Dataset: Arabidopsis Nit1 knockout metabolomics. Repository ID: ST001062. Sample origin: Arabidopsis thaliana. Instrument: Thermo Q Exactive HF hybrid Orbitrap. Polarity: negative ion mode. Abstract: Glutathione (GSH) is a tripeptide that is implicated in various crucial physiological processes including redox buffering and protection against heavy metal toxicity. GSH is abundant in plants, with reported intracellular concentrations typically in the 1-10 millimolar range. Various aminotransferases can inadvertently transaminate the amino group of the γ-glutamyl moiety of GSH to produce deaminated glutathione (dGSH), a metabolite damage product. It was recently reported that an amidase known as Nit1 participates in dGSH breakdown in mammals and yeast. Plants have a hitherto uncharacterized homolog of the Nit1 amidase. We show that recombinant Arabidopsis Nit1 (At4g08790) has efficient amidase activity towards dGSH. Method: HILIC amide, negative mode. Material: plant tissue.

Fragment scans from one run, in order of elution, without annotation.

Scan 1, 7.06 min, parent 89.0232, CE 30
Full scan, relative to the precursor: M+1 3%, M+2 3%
55.0160 15
59.0124 26
89.0232 100

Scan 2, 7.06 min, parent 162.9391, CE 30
61.9871 100

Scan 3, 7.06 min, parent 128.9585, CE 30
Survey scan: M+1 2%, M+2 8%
67.0179 100

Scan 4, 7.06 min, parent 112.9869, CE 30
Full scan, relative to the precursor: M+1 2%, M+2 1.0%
51.9926 62
68.9944 67
85.0284 100
89.8805 55

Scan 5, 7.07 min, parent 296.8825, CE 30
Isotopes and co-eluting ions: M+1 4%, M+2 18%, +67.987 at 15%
128.9585 100

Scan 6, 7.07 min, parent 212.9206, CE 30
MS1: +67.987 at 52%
64.9690 10
128.9586 100
199.9223 8

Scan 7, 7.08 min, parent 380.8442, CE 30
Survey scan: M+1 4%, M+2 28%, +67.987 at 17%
128.9586 100

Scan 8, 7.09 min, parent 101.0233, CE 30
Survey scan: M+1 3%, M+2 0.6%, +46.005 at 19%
55.0177 66
59.0127 79
73.0284 100
95.1011 45

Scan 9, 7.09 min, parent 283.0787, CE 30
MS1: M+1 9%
61.9871 100

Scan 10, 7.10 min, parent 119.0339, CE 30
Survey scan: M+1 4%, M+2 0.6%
59.0125 100
71.0126 17
97.0647 10

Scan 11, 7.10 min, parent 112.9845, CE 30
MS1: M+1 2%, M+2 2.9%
68.9943 100
83.0529 43
85.0281 81
98.3234 40

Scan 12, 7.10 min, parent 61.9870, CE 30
61.9871 100

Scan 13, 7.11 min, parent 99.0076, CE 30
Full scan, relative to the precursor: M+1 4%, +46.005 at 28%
52.9589 5
71.0126 100
78.9643 34
91.0582 6
99.0078 13

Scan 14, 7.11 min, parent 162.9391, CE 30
61.9871 100

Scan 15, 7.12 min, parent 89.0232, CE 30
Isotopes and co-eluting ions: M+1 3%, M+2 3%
53.7671 10
58.7519 11
59.0128 18
66.5310 11
71.0126 18
89.0231 100

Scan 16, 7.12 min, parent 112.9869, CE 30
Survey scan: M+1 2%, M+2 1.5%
51.3931 69
68.9945 100
71.7626 84
72.6898 75
85.0286 92

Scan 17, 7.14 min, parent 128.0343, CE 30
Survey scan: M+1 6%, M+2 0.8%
104.7380 1
128.0343 100

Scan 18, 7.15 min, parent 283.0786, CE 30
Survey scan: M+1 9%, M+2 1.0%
61.9871 100

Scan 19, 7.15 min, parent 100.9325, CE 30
59.0127 12
100.9327 100

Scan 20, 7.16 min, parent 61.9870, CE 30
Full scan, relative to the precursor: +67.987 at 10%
61.9871 100

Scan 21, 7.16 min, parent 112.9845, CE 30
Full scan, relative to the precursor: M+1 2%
65.3841 42
68.9945 94
71.6626 48
85.0283 100

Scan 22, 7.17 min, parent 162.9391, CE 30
61.9871 100

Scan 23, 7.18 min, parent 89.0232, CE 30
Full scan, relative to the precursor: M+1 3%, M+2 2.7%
59.0126 21
59.1710 11
59.6757 12
71.0124 11
89.0233 100

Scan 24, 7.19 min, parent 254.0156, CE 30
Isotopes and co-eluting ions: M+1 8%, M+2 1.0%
61.9871 100

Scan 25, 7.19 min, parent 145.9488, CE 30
53.7119 6
61.9871 100
72.6993 6
120.6598 5
139.2875 6

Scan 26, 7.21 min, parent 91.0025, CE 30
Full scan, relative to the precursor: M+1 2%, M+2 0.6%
54.9495 100
67.5114 78
80.1863 78

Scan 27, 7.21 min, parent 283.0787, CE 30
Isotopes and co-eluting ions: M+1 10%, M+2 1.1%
61.9871 100

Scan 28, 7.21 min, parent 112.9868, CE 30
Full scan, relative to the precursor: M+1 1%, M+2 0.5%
51.9015 20
68.9944 86
85.0283 100

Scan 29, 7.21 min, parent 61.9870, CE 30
61.9870 100

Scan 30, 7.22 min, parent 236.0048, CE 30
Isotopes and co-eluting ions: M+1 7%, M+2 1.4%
61.9871 100
142.9977 11

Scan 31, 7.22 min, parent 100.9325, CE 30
55.0176 8
73.0284 5
100.9325 100

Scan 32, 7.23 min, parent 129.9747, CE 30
61.9871 100
88.3105 5

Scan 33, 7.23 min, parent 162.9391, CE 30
61.9871 100

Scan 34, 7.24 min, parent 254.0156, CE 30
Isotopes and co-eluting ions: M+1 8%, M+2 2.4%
61.9871 100

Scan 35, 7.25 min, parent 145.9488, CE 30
54.7856 8
54.9953 7
61.9870 100
66.2658 8
70.2147 7

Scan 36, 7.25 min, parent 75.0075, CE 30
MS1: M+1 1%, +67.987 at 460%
52.9740 3
57.1976 3
62.1070 3
66.2118 3
72.9920 5
75.0075 100

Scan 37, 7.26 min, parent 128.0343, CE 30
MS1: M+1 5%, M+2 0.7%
82.0284 1
128.0343 100

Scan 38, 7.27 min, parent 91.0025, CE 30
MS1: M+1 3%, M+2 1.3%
52.0142 98
58.5193 100

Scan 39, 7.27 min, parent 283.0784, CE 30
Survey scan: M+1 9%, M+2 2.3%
61.9870 100
151.0254 29

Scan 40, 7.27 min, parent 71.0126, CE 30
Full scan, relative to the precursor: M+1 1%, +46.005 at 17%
53.0019 7
60.5353 5
71.0126 100

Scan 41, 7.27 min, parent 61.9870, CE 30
61.9871 100

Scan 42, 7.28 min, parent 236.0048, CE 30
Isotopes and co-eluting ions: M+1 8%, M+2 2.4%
61.9871 100
142.9976 11

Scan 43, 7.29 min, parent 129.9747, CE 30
61.9871 100

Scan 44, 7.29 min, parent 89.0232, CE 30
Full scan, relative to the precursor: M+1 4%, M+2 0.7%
51.8234 8
59.0126 100
71.0127 19
80.2952 7
89.0232 80

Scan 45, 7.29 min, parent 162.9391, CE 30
61.9871 100
78.9846 7

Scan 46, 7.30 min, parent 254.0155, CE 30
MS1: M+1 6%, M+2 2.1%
61.9871 100

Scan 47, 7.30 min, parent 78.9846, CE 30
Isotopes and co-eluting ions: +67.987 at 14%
63.9611 100
78.9847 10

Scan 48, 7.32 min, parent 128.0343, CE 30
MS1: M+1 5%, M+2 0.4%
82.0286 1
128.0343 100

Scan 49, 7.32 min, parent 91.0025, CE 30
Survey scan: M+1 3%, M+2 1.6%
51.6847 89
53.3372 90
57.6850 99
70.8469 100
74.5063 90

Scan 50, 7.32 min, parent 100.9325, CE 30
55.0178 19
59.0127 5
73.0284 18
100.9325 100

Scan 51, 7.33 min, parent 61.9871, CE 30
61.9871 100

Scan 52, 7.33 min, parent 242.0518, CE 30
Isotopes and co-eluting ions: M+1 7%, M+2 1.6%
61.9871 100

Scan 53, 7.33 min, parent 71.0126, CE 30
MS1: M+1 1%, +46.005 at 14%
53.0018 8
53.4167 3
71.0126 100

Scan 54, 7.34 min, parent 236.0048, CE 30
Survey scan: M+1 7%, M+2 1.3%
61.9871 100
142.9977 11
150.0763 8
193.0824 6

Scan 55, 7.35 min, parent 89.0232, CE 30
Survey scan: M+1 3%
59.0126 100
63.7635 6
71.0125 15
72.2125 8
75.1143 6
89.0233 52

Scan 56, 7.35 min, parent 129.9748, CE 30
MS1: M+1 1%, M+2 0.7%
61.9871 100

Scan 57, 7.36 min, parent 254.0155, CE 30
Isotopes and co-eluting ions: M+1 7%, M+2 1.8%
61.9871 100

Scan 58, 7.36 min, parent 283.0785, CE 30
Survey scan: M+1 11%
61.9871 100

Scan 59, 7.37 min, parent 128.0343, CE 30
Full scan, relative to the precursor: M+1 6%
124.9779 1
128.0343 100

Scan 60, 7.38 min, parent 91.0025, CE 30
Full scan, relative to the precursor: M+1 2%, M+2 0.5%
51.0225 75
54.9146 78
56.9971 84
66.0851 78
71.9599 75
74.0040 100
